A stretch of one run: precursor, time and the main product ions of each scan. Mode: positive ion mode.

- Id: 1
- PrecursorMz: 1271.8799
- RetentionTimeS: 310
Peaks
1. 373.274: 65
2. 374.272: 23
3. 391.281: 225
4. 392.286: 88
5. 464.286: 39
6. 482.291: 103
7. 498.283: 27
8. 500.302: 999
9. 501.306: 282
10. 502.305: 98
11. 769.371: 23
12. 817.581: 536
13. 818.583: 310
14. 819.595: 99
15. 908.586: 244
16. 909.597: 106
17. 910.600: 46
18. 911.582: 26
$$$$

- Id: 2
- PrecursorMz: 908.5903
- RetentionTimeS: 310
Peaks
1. 339.265: 15
2. 464.281: 999
3. 465.283: 295
4. 466.282: 76
5. 467.288: 10
6. 480.274: 12
7. 482.291: 288
8. 483.294: 83
9. 484.293: 21
10. 500.301: 304
11. 501.305: 92
12. 502.304: 24
$$$$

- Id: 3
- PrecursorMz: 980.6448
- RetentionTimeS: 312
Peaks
1. 182.083: 125
2. 337.252: 116
3. 338.253: 53
4. 464.283: 186
5. 465.283: 59
6. 482.292: 76
7. 500.308: 99
8. 518.324: 999
9. 519.328: 447
10. 520.329: 71
11. 536.334: 918
12. 537.340: 213
13. 538.339: 49
14. 554.345: 677
15. 555.351: 184
16. 572.357: 801
17. 573.362: 280
18. 574.361: 60
$$$$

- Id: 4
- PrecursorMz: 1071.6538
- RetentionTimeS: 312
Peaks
1. 337.248: 30
2. 373.266: 21
3. 464.282: 94
4. 465.288: 41
5. 482.290: 42
6. 500.300: 72
7. 518.324: 295
8. 519.330: 80
9. 536.335: 410
10. 537.337: 158
11. 538.344: 31
12. 554.344: 398
13. 555.349: 173
14. 556.362: 30
15. 572.357: 999
16. 573.357: 297
17. 574.360: 71
18. 1071.643: 41
$$$$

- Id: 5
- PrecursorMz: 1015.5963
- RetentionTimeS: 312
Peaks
1. 462.263: 444
2. 463.264: 97
3. 464.280: 999
4. 465.282: 279
5. 480.274: 460
6. 481.280: 139
7. 482.292: 636
8. 483.302: 149
9. 484.297: 116
10. 498.288: 578
11. 499.290: 190
12. 500.304: 988
13. 501.304: 397
14. 516.294: 177
15. 517.300: 90
16. 522.285: 77
17. 999.601: 93
18. 1015.603: 159
$$$$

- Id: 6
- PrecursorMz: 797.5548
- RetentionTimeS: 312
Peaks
1. 185.131: 94
2. 319.245: 52
3. 336.238: 46
4. 338.250: 53
5. 353.246: 699
6. 354.246: 133
7. 355.259: 119
8. 356.265: 54
9. 371.255: 999
10. 372.251: 142
11. 373.268: 160
12. 389.275: 186
13. 390.277: 65
14. 391.291: 48
15. 464.287: 198
16. 465.281: 53
17. 518.333: 52
18. 522.291: 50
$$$$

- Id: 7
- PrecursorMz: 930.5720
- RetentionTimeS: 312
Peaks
1. 244.092: 41
2. 397.267: 76
3. 462.276: 42
4. 464.283: 123
5. 465.283: 129
6. 466.284: 40
7. 481.286: 32
8. 482.292: 36
9. 486.258: 48
10. 500.300: 100
11. 501.304: 64
12. 502.301: 31
13. 504.280: 138
14. 505.287: 31
15. 518.323: 33
16. 522.284: 999
17. 523.283: 233
18. 524.291: 50
$$$$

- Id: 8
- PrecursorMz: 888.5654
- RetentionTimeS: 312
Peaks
1. 229.151: 50
2. 302.141: 44
3. 339.273: 31
4. 355.251: 39
5. 373.270: 38
6. 374.274: 37
7. 389.260: 38
8. 399.310: 30
9. 464.282: 999
10. 465.287: 207
11. 466.288: 76
12. 480.278: 38
13. 482.293: 219
14. 483.305: 47
15. 484.353: 38
16. 500.259: 34
17. 500.300: 233
18. 501.310: 80
$$$$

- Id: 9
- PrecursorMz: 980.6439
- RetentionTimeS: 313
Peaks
1. 182.082: 232
2. 464.281: 679
3. 465.279: 226
4. 466.274: 123
5. 482.292: 333
6. 498.287: 127
7. 500.301: 528
8. 501.299: 119
9. 518.325: 999
10. 519.330: 425
11. 522.291: 183
12. 536.337: 764
13. 537.337: 204
14. 538.280: 108
15. 554.348: 629
16. 555.346: 168
17. 572.356: 872
18. 573.356: 220
$$$$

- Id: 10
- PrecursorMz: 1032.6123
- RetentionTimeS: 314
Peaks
1. 462.264: 160
2. 464.279: 999
3. 465.285: 162
4. 466.282: 138
5. 480.290: 90
6. 481.284: 65
7. 482.295: 564
8. 483.290: 201
9. 484.300: 56
10. 498.284: 136
11. 499.294: 74
12. 500.303: 937
13. 501.307: 331
14. 502.312: 58
15. 516.293: 60
16. 517.311: 77
17. 522.285: 109
18. 952.661: 60
$$$$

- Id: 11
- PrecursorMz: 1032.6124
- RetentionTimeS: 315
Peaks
1. 339.264: 64
2. 462.264: 119
3. 464.281: 669
4. 465.283: 335
5. 466.274: 75
6. 480.289: 59
7. 481.279: 56
8. 482.292: 548
9. 483.300: 143
10. 484.294: 78
11. 498.293: 111
12. 500.305: 999
13. 501.309: 342
14. 502.302: 112
15. 516.301: 73
16. 522.250: 60
17. 522.283: 158
18. 952.651: 64
$$$$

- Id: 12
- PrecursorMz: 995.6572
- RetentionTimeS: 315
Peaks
1. 462.267: 27
2. 464.283: 999
3. 465.289: 170
4. 466.289: 16
5. 480.278: 29
6. 481.272: 17
7. 482.291: 457
8. 483.293: 82
9. 498.287: 41
10. 500.305: 653
11. 501.307: 85
12. 518.325: 24
13. 522.285: 24
14. 536.334: 23
15. 537.334: 18
16. 554.355: 45
17. 572.359: 198
18. 573.362: 92
$$$$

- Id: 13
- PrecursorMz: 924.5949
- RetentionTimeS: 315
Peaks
1. 371.258: 32
2. 462.268: 186
3. 463.270: 63
4. 464.278: 407
5. 465.282: 134
6. 466.281: 48
7. 480.274: 136
8. 481.275: 81
9. 482.292: 226
10. 483.292: 88
11. 498.284: 101
12. 500.303: 336
13. 501.305: 111
14. 504.268: 35
15. 516.296: 61
16. 522.278: 143
17. 922.010: 999
18. 923.006: 180
$$$$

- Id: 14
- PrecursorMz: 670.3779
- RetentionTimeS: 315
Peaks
1. 85.034: 53
2. 123.049: 27
3. 148.079: 19
4. 149.098: 17
5. 159.029: 20
6. 189.128: 19
7. 195.142: 18
8. 305.242: 40
9. 333.241: 204
10. 334.246: 48
11. 335.238: 23
12. 371.241: 22
13. 435.272: 102
14. 436.278: 53
15. 494.345: 999
16. 495.350: 289
17. 496.352: 77
18. 670.382: 247
$$$$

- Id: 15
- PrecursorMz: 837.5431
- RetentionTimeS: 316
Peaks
1. 354.249: 12
2. 355.251: 12
3. 372.256: 16
4. 373.269: 16
5. 374.265: 21
6. 407.288: 11
7. 408.289: 10
8. 429.259: 999
9. 430.262: 259
10. 431.279: 172
11. 432.279: 42
12. 447.262: 23
13. 464.281: 21
14. 470.284: 17
15. 482.281: 10
$$$$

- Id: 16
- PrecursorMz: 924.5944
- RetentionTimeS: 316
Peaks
1. 462.267: 289
2. 463.264: 92
3. 464.281: 578
4. 465.282: 186
5. 480.277: 306
6. 481.270: 89
7. 482.295: 307
8. 483.294: 72
9. 498.287: 173
10. 500.304: 570
11. 501.305: 174
12. 502.312: 74
13. 504.273: 100
14. 516.293: 71
15. 517.328: 91
16. 522.286: 268
17. 922.009: 999
18. 923.009: 160
$$$$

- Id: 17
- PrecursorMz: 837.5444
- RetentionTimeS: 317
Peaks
1. 116.077: 27
2. 335.239: 27
3. 353.248: 60
4. 355.254: 29
5. 371.258: 36
6. 372.266: 38
7. 374.272: 25
8. 408.287: 25
9. 412.249: 31
10. 429.200: 25
11. 429.261: 999
12. 430.262: 309
13. 431.272: 264
14. 432.268: 74
15. 447.272: 47
16. 455.305: 23
17. 464.282: 52
18. 465.282: 36
$$$$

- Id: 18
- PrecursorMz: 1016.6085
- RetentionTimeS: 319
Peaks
1. 337.251: 47
2. 462.265: 357
3. 463.269: 122
4. 464.282: 999
5. 465.283: 374
6. 466.285: 61
7. 480.279: 379
8. 481.274: 106
9. 482.292: 599
10. 483.294: 79
11. 498.283: 363
12. 499.293: 152
13. 500.304: 681
14. 501.309: 241
15. 502.291: 97
16. 516.293: 92
17. 517.305: 75
18. 522.281: 154
$$$$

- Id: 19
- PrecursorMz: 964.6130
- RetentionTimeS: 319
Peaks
1. 120.085: 92
2. 136.079: 79
3. 145.062: 61
4. 279.134: 71
5. 413.218: 57
6. 464.282: 999
7. 465.282: 379
8. 466.277: 127
9. 480.278: 75
10. 482.290: 381
11. 483.287: 89
12. 500.298: 423
13. 501.310: 127
14. 504.276: 71
15. 522.286: 64
16. 523.288: 64
17. 538.279: 76
18. 539.277: 56
$$$$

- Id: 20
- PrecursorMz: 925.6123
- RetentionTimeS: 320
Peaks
1. 373.273: 176
2. 462.264: 393
3. 463.256: 155
4. 464.281: 999
5. 465.284: 315
6. 466.283: 105
7. 480.274: 341
8. 481.278: 156
9. 482.293: 721
10. 483.295: 280
11. 498.284: 259
12. 500.301: 890
13. 501.306: 251
14. 516.298: 131
15. 517.327: 235
16. 522.284: 276
17. 922.010: 762
18. 923.005: 275
$$$$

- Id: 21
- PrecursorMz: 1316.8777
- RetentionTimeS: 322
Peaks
1. 373.272: 38
2. 464.281: 160
3. 465.285: 45
4. 482.294: 265
5. 483.293: 78
6. 498.290: 92
7. 498.340: 71
8. 499.291: 27
9. 500.303: 999
10. 501.305: 300
11. 502.305: 104
12. 817.587: 45
13. 818.584: 33
14. 906.592: 32
15. 908.590: 384
16. 909.592: 225
17. 910.596: 89
18. 911.615: 23
$$$$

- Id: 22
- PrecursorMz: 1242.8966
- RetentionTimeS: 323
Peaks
1. 355.262: 28
2. 373.272: 95
3. 374.275: 25
4. 391.284: 21
5. 426.320: 646
6. 427.323: 166
7. 428.326: 26
8. 799.572: 38
9. 800.578: 22
10. 817.583: 999
11. 818.586: 545
12. 819.589: 156
13. 820.591: 22
14. 834.609: 625
15. 835.612: 320
16. 836.615: 87
17. 837.617: 16
18. 839.565: 51
$$$$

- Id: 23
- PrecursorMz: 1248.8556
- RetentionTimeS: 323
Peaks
1. 373.273: 95
2. 374.275: 58
3. 426.320: 405
4. 427.323: 344
5. 428.328: 120
6. 431.275: 285
7. 432.279: 81
8. 817.582: 221
9. 818.585: 526
10. 819.588: 415
11. 820.592: 153
12. 834.610: 97
13. 835.612: 247
14. 836.615: 223
15. 837.621: 82
16. 839.564: 999
17. 840.567: 550
18. 841.571: 159
$$$$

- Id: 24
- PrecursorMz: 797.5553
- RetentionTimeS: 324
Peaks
1. 91.062: 18
2. 213.163: 36
3. 245.156: 26
4. 335.237: 12
5. 337.256: 51
6. 353.235: 33
7. 355.261: 999
8. 356.267: 280
9. 357.274: 20
10. 367.326: 19
11. 371.256: 23
12. 373.272: 534
13. 374.276: 129
14. 375.275: 14
15. 386.336: 18
16. 389.264: 27
17. 390.268: 14
18. 391.287: 24
$$$$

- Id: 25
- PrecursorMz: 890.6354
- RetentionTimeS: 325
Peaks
1. 355.265: 172
2. 356.270: 50
3. 373.278: 216
4. 391.281: 45
5. 426.320: 36
6. 431.310: 91
7. 445.341: 44
8. 448.312: 81
9. 462.249: 46
10. 463.334: 50
11. 468.311: 60
12. 480.316: 37
13. 480.347: 42
14. 482.349: 999
15. 483.290: 77
16. 483.352: 399
17. 484.368: 156
18. 485.366: 39
$$$$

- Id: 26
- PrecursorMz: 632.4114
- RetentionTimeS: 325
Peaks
1. 145.101: 43
2. 225.156: 37
3. 276.214: 34
4. 337.252: 78
5. 355.262: 999
6. 356.265: 317
7. 357.267: 61
8. 373.274: 261
9. 374.272: 60
10. 410.245: 33
11. 431.285: 59
12. 447.243: 125
13. 465.249: 218
14. 466.251: 34
15. 483.251: 64
16. 484.230: 33
17. 614.385: 49
18. 623.421: 41
$$$$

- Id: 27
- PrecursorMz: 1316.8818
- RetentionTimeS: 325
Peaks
1. 464.281: 131
2. 465.288: 26
3. 482.290: 229
4. 483.295: 94
5. 498.289: 53
6. 498.342: 91
7. 499.293: 26
8. 499.348: 21
9. 500.302: 999
10. 501.305: 301
11. 502.309: 69
12. 503.300: 18
13. 817.571: 18
14. 818.598: 19
15. 908.472: 18
16. 908.591: 388
17. 909.596: 212
18. 910.586: 54
$$$$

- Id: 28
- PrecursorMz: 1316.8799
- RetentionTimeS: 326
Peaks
1. 464.279: 78
2. 465.283: 37
3. 482.291: 244
4. 483.297: 56
5. 484.297: 21
6. 498.287: 51
7. 498.339: 55
8. 499.285: 22
9. 499.349: 29
10. 500.302: 999
11. 501.306: 274
12. 502.299: 66
13. 817.587: 30
14. 906.580: 18
15. 908.595: 381
16. 909.594: 214
17. 910.599: 85
18. 911.599: 19
$$$$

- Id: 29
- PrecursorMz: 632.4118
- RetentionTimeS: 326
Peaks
1. 173.137: 38
2. 209.164: 36
3. 245.154: 51
4. 247.177: 27
5. 295.167: 26
6. 355.260: 999
7. 356.264: 273
8. 357.237: 36
9. 357.273: 42
10. 373.272: 387
11. 374.278: 65
12. 428.259: 64
13. 431.270: 33
14. 437.770: 32
15. 447.245: 52
16. 465.248: 175
17. 483.265: 53
18. 630.320: 33
$$$$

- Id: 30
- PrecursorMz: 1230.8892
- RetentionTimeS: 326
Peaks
1. 355.261: 155
2. 356.265: 76
3. 357.268: 15
4. 373.272: 528
5. 374.275: 288
6. 375.278: 63
7. 391.282: 64
8. 392.287: 39
9. 781.563: 18
10. 782.564: 30
11. 799.570: 82
12. 800.574: 132
13. 801.578: 59
14. 817.581: 564
15. 818.585: 999
16. 819.588: 484
17. 820.591: 122
18. 821.592: 22
$$$$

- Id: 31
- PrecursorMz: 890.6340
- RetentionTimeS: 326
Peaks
1. 355.263: 210
2. 356.264: 71
3. 373.275: 181
4. 374.274: 73
5. 413.303: 485
6. 414.309: 111
7. 431.314: 616
8. 432.315: 303
9. 449.319: 45
10. 450.331: 75
11. 464.286: 88
12. 468.322: 100
13. 482.346: 542
14. 483.351: 148
15. 484.362: 999
16. 485.365: 252
17. 486.366: 48
18. 875.654: 59
$$$$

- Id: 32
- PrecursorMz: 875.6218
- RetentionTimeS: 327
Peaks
1. 215.180: 49
2. 229.154: 39
3. 259.168: 49
4. 355.265: 360
5. 356.267: 91
6. 373.270: 563
7. 374.271: 121
8. 395.292: 82
9. 413.302: 844
10. 414.266: 50
11. 414.306: 246
12. 415.301: 49
13. 431.311: 999
14. 432.314: 265
15. 433.316: 120
16. 449.323: 45
17. 468.323: 61
18. 470.343: 153
$$$$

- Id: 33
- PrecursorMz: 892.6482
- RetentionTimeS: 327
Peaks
1. 309.203: 86
2. 355.258: 153
3. 356.263: 64
4. 373.271: 272
5. 374.281: 100
6. 413.302: 438
7. 414.301: 86
8. 427.311: 64
9. 431.311: 742
10. 432.318: 256
11. 449.326: 75
12. 464.277: 342
13. 482.296: 58
14. 482.344: 442
15. 483.349: 110
16. 484.362: 999
17. 485.366: 416
18. 500.301: 58
$$$$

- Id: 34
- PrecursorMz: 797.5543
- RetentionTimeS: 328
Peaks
1. 157.104: 20
2. 159.114: 20
3. 245.155: 32
4. 335.236: 24
5. 337.250: 66
6. 353.243: 38
7. 355.207: 44
8. 355.262: 999
9. 356.265: 124
10. 357.273: 24
11. 371.256: 41
12. 373.273: 548
13. 374.279: 80
14. 388.304: 46
15. 389.267: 56
16. 389.307: 33
17. 390.272: 24
18. 391.244: 21
$$$$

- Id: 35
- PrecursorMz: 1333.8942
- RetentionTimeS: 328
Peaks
1. 373.267: 147
2. 482.296: 174
3. 498.291: 243
4. 499.285: 175
5. 500.303: 842
6. 501.304: 192
7. 512.330: 114
8. 516.296: 314
9. 517.324: 999
10. 518.336: 194
11. 522.286: 463
12. 817.579: 216
13. 908.595: 621
14. 909.599: 431
15. 910.591: 163
16. 924.583: 210
17. 925.594: 259
18. 930.577: 279
$$$$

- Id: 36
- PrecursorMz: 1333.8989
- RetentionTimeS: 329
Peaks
1. 373.272: 215
2. 426.321: 222
3. 482.291: 348
4. 498.287: 350
5. 500.304: 999
6. 501.305: 213
7. 516.295: 524
8. 517.329: 980
9. 518.331: 272
10. 522.283: 559
11. 817.584: 228
12. 908.585: 833
13. 909.598: 339
14. 910.589: 179
15. 924.586: 154
16. 925.589: 258
17. 926.608: 174
18. 930.576: 309
$$$$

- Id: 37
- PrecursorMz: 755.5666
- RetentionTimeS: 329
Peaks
1. 123.119: 46
2. 161.130: 31
3. 179.143: 35
4. 187.139: 54
5. 243.211: 70
6. 261.219: 152
7. 262.221: 36
8. 279.232: 999
9. 280.233: 201
10. 281.235: 44
11. 297.241: 504
12. 298.248: 41
13. 311.261: 121
14. 329.266: 183
15. 330.269: 62
16. 347.278: 118
17. 348.286: 36
18. 355.262: 66
$$$$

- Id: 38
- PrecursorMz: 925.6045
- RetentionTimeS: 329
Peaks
1. 373.268: 272
2. 462.263: 505
3. 463.266: 164
4. 464.282: 840
5. 465.281: 240
6. 480.274: 770
7. 481.275: 279
8. 482.287: 881
9. 483.291: 249
10. 498.287: 337
11. 500.301: 999
12. 501.301: 160
13. 502.303: 146
14. 516.298: 199
15. 517.326: 273
16. 522.281: 252
17. 922.009: 842
18. 923.016: 330
$$$$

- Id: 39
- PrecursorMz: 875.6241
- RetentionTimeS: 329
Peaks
1. 241.194: 162
2. 355.262: 802
3. 356.275: 131
4. 373.272: 609
5. 374.281: 226
6. 413.305: 999
7. 414.303: 356
8. 429.299: 110
9. 431.314: 979
10. 432.311: 222
11. 433.299: 215
12. 450.324: 96
13. 464.277: 95
14. 467.342: 114
15. 468.327: 287
16. 470.348: 303
17. 471.354: 147
18. 872.512: 97
$$$$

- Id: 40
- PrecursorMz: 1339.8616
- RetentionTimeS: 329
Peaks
1. 373.277: 76
2. 464.279: 62
3. 500.302: 68
4. 501.311: 61
5. 517.326: 65
6. 520.251: 66
7. 522.285: 999
8. 523.291: 268
9. 524.279: 131
10. 817.579: 86
11. 839.565: 215
12. 839.620: 68
13. 840.567: 114
14. 909.622: 73
15. 910.589: 82
16. 930.573: 565
17. 931.574: 332
18. 932.578: 157
$$$$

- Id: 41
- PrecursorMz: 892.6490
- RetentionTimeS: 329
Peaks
1. 355.262: 632
2. 356.261: 103
3. 373.274: 523
4. 413.307: 544
5. 431.273: 186
6. 431.312: 677
7. 432.310: 153
8. 433.311: 131
9. 464.283: 570
10. 465.276: 135
11. 468.310: 133
12. 482.294: 184
13. 482.344: 521
14. 484.360: 999
15. 485.369: 344
16. 486.369: 213
17. 489.322: 172
18. 500.308: 114
$$$$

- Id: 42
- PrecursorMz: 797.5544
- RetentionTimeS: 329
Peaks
1. 84.084: 31
2. 145.058: 40
3. 201.165: 32
4. 219.089: 31
5. 245.151: 84
6. 333.248: 24
7. 337.250: 44
8. 353.248: 52
9. 355.261: 999
10. 356.262: 146
11. 357.275: 23
12. 371.255: 57
13. 373.272: 643
14. 374.275: 101
15. 388.310: 36
16. 389.266: 84
17. 390.275: 58
18. 391.241: 29
$$$$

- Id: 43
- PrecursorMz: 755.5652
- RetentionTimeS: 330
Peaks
1. 95.089: 57
2. 195.135: 40
3. 209.153: 44
4. 261.222: 100
5. 279.229: 999
6. 280.232: 110
7. 297.243: 242
8. 298.241: 88
9. 311.253: 66
10. 329.265: 182
11. 330.273: 43
12. 345.036: 95
13. 346.033: 46
14. 347.278: 133
15. 355.260: 174
16. 356.268: 66
17. 373.268: 59
18. 583.247: 49
$$$$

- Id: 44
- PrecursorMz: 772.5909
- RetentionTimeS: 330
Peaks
1. 109.106: 115
2. 195.119: 70
3. 261.223: 102
4. 279.230: 999
5. 280.232: 194
6. 293.248: 108
7. 297.240: 541
8. 311.256: 282
9. 329.263: 459
10. 330.282: 124
11. 347.275: 515
12. 348.289: 77
13. 355.259: 329
14. 367.262: 76
15. 368.255: 78
16. 369.258: 168
17. 373.274: 168
18. 374.278: 104
$$$$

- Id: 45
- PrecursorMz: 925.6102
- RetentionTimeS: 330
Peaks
1. 355.256: 183
2. 373.277: 293
3. 462.263: 544
4. 463.266: 211
5. 464.281: 861
6. 465.280: 399
7. 480.275: 472
8. 481.281: 224
9. 482.289: 582
10. 483.290: 179
11. 498.287: 392
12. 499.289: 217
13. 500.299: 999
14. 501.306: 304
15. 517.314: 187
16. 522.281: 429
17. 922.008: 866
18. 923.012: 399
$$$$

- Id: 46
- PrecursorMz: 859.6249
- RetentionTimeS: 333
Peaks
1. 355.261: 420
2. 356.265: 160
3. 357.272: 89
4. 373.273: 506
5. 374.279: 175
6. 397.309: 341
7. 398.308: 105
8. 413.303: 108
9. 414.298: 999
10. 415.309: 408
11. 416.310: 74
12. 431.308: 130
13. 432.309: 434
14. 433.318: 103
15. 448.253: 66
16. 450.320: 241
17. 454.352: 65
18. 464.275: 89
$$$$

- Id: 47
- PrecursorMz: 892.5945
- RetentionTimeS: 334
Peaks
1. 339.271: 27
2. 355.263: 25
3. 373.276: 37
4. 428.294: 23
5. 431.279: 36
6. 431.315: 25
7. 464.281: 999
8. 465.285: 280
9. 466.279: 54
10. 467.275: 22
11. 482.291: 227
12. 483.253: 27
13. 483.292: 66
14. 483.351: 26
15. 484.304: 35
16. 484.356: 23
17. 500.302: 198
18. 501.303: 66
$$$$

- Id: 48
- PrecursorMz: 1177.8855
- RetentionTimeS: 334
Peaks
1. 189.165: 25
2. 204.083: 26
3. 275.197: 25
4. 279.222: 22
5. 339.268: 34
6. 357.278: 999
7. 358.282: 253
8. 359.284: 72
9. 373.274: 55
10. 375.291: 260
11. 376.287: 80
12. 392.284: 32
13. 395.297: 25
14. 431.268: 35
15. 464.285: 47
16. 482.296: 58
17. 502.307: 23
18. 785.589: 53
$$$$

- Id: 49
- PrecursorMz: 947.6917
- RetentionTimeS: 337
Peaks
1. 132.105: 33
2. 373.276: 20
3. 468.346: 106
4. 469.350: 37
5. 470.351: 16
6. 486.356: 171
7. 487.361: 65
8. 504.367: 232
9. 505.374: 87
10. 522.279: 30
11. 522.377: 999
12. 523.380: 293
13. 524.385: 71
14. 538.281: 15
15. 539.403: 77
16. 540.403: 42
17. 544.265: 18
18. 544.359: 48
$$$$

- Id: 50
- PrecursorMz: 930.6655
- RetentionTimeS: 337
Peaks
1. 132.106: 68
2. 337.255: 78
3. 355.260: 67
4. 373.273: 122
5. 464.281: 67
6. 468.345: 983
7. 469.350: 209
8. 486.356: 874
9. 487.363: 279
10. 504.279: 82
11. 504.366: 626
12. 505.370: 213
13. 522.285: 557
14. 522.377: 999
15. 523.281: 188
16. 523.320: 75
17. 523.383: 268
18. 524.385: 78
$$$$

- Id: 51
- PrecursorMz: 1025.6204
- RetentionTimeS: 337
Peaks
1. 313.145: 93
2. 373.273: 83
3. 464.286: 99
4. 468.344: 185
5. 469.363: 83
6. 486.357: 128
7. 487.358: 97
8. 488.357: 92
9. 500.296: 72
10. 504.368: 166
11. 505.367: 94
12. 522.377: 279
13. 523.382: 173
14. 615.315: 157
15. 617.333: 999
16. 618.338: 427
17. 619.347: 150
18. 620.340: 82
$$$$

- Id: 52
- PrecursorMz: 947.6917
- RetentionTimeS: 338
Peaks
1. 132.104: 22
2. 468.344: 120
3. 469.349: 48
4. 486.358: 162
5. 487.359: 63
6. 504.365: 240
7. 505.371: 73
8. 506.372: 23
9. 522.286: 22
10. 522.378: 999
11. 523.294: 15
12. 523.382: 305
13. 524.384: 68
14. 538.368: 10
15. 539.403: 75
16. 540.392: 41
17. 544.362: 57
$$$$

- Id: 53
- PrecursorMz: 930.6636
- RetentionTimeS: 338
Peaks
1. 337.247: 104
2. 373.276: 99
3. 465.279: 75
4. 468.346: 999
5. 469.354: 246
6. 486.357: 814
7. 487.365: 205
8. 488.365: 99
9. 501.301: 80
10. 504.278: 130
11. 504.366: 553
12. 505.362: 151
13. 522.283: 714
14. 522.377: 814
15. 523.289: 250
16. 523.382: 233
17. 524.268: 90
18. 524.376: 87
$$$$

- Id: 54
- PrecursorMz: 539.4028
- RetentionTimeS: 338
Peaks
1. 132.104: 737
2. 148.006: 207
3. 184.074: 703
4. 187.150: 139
5. 209.131: 178
6. 211.146: 172
7. 214.145: 216
8. 227.142: 154
9. 227.182: 136
10. 293.224: 137
11. 319.241: 331
12. 320.248: 130
13. 337.251: 999
14. 338.255: 441
15. 373.264: 124
16. 468.345: 969
17. 469.353: 514
18. 486.354: 123
$$$$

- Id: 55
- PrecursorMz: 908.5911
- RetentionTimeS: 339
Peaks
1. 136.078: 33
2. 355.258: 45
3. 373.270: 41
4. 389.271: 49
5. 426.315: 40
6. 462.259: 57
7. 464.281: 999
8. 465.290: 340
9. 466.270: 57
10. 480.274: 57
11. 482.290: 467
12. 483.291: 108
13. 488.271: 33
14. 498.301: 47
15. 498.344: 31
16. 500.303: 435
17. 501.310: 213
18. 503.327: 35
$$$$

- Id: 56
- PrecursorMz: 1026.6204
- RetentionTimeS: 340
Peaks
1. 180.101: 41
2. 313.154: 70
3. 315.166: 46
4. 325.149: 95
5. 337.252: 35
6. 389.261: 39
7. 500.309: 36
8. 504.375: 45
9. 510.259: 45
10. 522.361: 53
11. 524.382: 49
12. 615.308: 146
13. 616.318: 96
14. 617.335: 999
15. 618.336: 525
16. 619.342: 220
17. 620.303: 36
18. 620.348: 57
$$$$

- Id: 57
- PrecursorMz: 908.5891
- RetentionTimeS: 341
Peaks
1. 116.074: 107
2. 299.139: 82
3. 339.268: 60
4. 373.214: 83
5. 389.261: 102
6. 445.325: 83
7. 446.332: 78
8. 464.282: 999
9. 465.285: 284
10. 466.285: 131
11. 482.219: 63
12. 482.294: 236
13. 483.303: 124
14. 488.268: 155
15. 496.350: 69
16. 500.302: 303
17. 501.309: 153
18. 503.336: 80
$$$$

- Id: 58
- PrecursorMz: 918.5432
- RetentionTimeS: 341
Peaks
1. 136.076: 21
2. 186.088: 22
3. 298.169: 19
4. 355.271: 19
5. 356.273: 19
6. 373.211: 21
7. 374.278: 26
8. 432.275: 28
9. 451.332: 19
10. 464.281: 40
11. 500.306: 23
12. 509.228: 18
13. 510.255: 999
14. 511.261: 320
15. 512.265: 113
16. 513.290: 26
17. 522.371: 19
18. 524.283: 20
$$$$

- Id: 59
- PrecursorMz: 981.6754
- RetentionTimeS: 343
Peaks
1. 337.254: 24
2. 502.331: 161
3. 503.334: 70
4. 520.341: 225
5. 521.341: 75
6. 522.347: 26
7. 538.353: 262
8. 539.354: 79
9. 540.360: 23
10. 556.362: 999
11. 557.301: 20
12. 557.365: 360
13. 558.367: 87
14. 573.390: 61
15. 574.387: 15
16. 578.343: 196
17. 579.344: 31
18. 580.355: 15
$$$$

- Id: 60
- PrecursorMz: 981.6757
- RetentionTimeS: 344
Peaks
1. 337.251: 34
2. 464.293: 26
3. 482.292: 30
4. 502.327: 129
5. 503.335: 67
6. 520.341: 315
7. 521.345: 64
8. 522.350: 20
9. 538.352: 253
10. 539.351: 122
11. 540.369: 21
12. 556.362: 999
13. 557.365: 408
14. 558.365: 75
15. 573.387: 31
16. 574.389: 26
17. 578.347: 237
18. 579.350: 47
$$$$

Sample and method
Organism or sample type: Mus musculus
Acquired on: maXis 4G
Study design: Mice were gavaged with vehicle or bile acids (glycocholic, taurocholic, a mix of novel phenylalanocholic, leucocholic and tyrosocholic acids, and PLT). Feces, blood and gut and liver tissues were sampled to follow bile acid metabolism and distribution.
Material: jejunum
Treatment: glycocholic acid gavage
Extract: methanol-water (7:3)
Study: Bile acids gavage experiment
